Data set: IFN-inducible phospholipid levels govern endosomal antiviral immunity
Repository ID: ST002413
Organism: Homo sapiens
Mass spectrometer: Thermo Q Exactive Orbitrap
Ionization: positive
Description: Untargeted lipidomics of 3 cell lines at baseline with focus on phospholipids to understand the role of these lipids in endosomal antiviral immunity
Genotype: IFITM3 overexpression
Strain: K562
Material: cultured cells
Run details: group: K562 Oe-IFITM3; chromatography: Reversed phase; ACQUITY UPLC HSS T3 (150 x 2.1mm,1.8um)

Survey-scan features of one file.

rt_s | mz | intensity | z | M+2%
470 | 173.1326 | 1.8e4 | - | -
470 | 287.2218 | 1.4e4 | - | -
470 | 181.1589 | 1.1e4 | - | -
470 | 949.7226 | 1.0e4 | - | -
470 | 170.1177 | 8.0e3 | - | -
470 | 183.1494 | 7.9e3 | - | -
470 | 144.1021 | 7.9e3 | - | -
470 | 227.1643 | 6.8e3 | - | -
471 | 669.2213 | 1.7e4 | - | -
471 | 628.1948 | 1.5e4 | - | -
471 | 253.2162 | 1.1e4 | - | -
471 | 381.3152 | 9.0e3 | - | -
472 | 439.3184 | 2.2e4 | - | -
472 | 334.3104 | 2.0e4 | - | -
472 | 132.1451 | 1.6e4 | - | -
472 | 493.3491 | 9.0e3 | - | -
472 | 273.1673 | 6.5e3 | - | -
472 | 299.2583 | 6.5e3 | - | -
473 | 235.2283 | 2.3e4 | - | -
473 | 328.3211 | 1.5e4 | - | -
473 | 156.1020 | 6.5e3 | - | -
474 | 904.6935 | 3.0e4 | 1 | -
474 | 388.3937 | 1.4e4 | - | -
474 | 370.2950 | 8.9e3 | - | -
474 | 183.1939 | 8.1e3 | - | -
475 | 132.1218 | 9.7e3 | - | -
475 | 789.5460 | 7.3e3 | - | -
475 | 400.3504 | 7.0e3 | - | -
475 | 155.1473 | 2.8e4 | - | -
475 | 141.1334 | 2.3e4 | - | -
475 | 496.9004 | 1.2e4 | - | -
475 | 214.1803 | 7.2e3 | - | -
475 | 359.2404 | 7.1e3 | - | -
475 | 285.2255 | 6.3e3 | - | -
475 | 314.2688 | 6.0e3 | - | -
477 | 249.2644 | 1.7e4 | - | -
477 | 143.9810 | 6.7e3 | - | -
477 | 167.0341 | 6.7e3 | - | -
477 | 218.1905 | 6.4e3 | - | -
477 | 225.1486 | 6.2e3 | - | -
